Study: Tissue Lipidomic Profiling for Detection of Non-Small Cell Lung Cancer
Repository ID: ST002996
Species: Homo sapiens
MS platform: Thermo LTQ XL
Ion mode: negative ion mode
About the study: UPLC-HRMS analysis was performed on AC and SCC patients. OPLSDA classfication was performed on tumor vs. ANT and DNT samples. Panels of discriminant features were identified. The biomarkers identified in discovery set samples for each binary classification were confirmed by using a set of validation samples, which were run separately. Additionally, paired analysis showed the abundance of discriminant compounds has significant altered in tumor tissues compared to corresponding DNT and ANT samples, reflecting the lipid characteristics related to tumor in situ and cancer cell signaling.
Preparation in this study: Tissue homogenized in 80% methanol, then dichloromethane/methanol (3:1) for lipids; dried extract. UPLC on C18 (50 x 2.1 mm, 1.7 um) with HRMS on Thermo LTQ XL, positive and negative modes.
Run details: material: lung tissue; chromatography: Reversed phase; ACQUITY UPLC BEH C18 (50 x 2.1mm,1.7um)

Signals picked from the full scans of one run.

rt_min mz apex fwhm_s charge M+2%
0.60 260.977 2.8e5 13 - -
0.60 374.906 2.7e5 13 - -
0.60 284.954 2.7e5 8 - -
0.60 319.116 2.6e5 7 - -
0.60 342.913 2.4e5 11 - -
0.60 183.065 2.1e5 11 - -
0.60 412.966 1.8e5 19 - -
0.63 488.237 4.8e5 11 - -
0.63 316.947 4.7e5 14 - -
0.63 332.921 4.3e5 9 - -
0.63 431.220 4.2e5 11 - -
0.63 172.021 4.0e5 14 - -
0.63 236.078 3.9e5 11 - -
0.63 212.020 3.7e5 11 - -
0.63 248.053 3.4e5 16 - -
0.63 197.969 3.3e5 15 - -
0.63 231.062 3.2e5 18 - -
0.63 237.973 3.0e5 9 - -
0.63 193.086 2.8e5 11 - -
0.63 187.096 2.7e5 27 - -
0.63 244.043 2.7e5 9 - -
0.63 422.059 1.8e5 15 - -
0.63 188.020 1.6e5 7 - -
0.67 145.097 5.2e5 18 - -
0.67 420.250 3.3e5 11 - -
0.67 304.002 3.2e5 18 - -
0.67 239.066 3.1e5 7 - -
0.67 154.011 2.6e5 13 - -
0.67 541.046 2.6e5 13 - -
0.67 137.023 2.4e5 18 - -
0.67 693.125 2.3e5 13 - -
0.67 281.129 2.1e5 7 - -
0.67 223.096 1.8e5 13 - -
0.69 241.091 5.3e5 15 - -
0.69 293.175 4.8e5 7 - -
0.69 239.128 4.6e5 9 - -
0.69 539.048 3.8e5 15 - -
0.69 222.112 3.4e5 7 - -
0.69 692.122 2.9e5 19 - -
0.69 195.138 2.8e5 9 - -
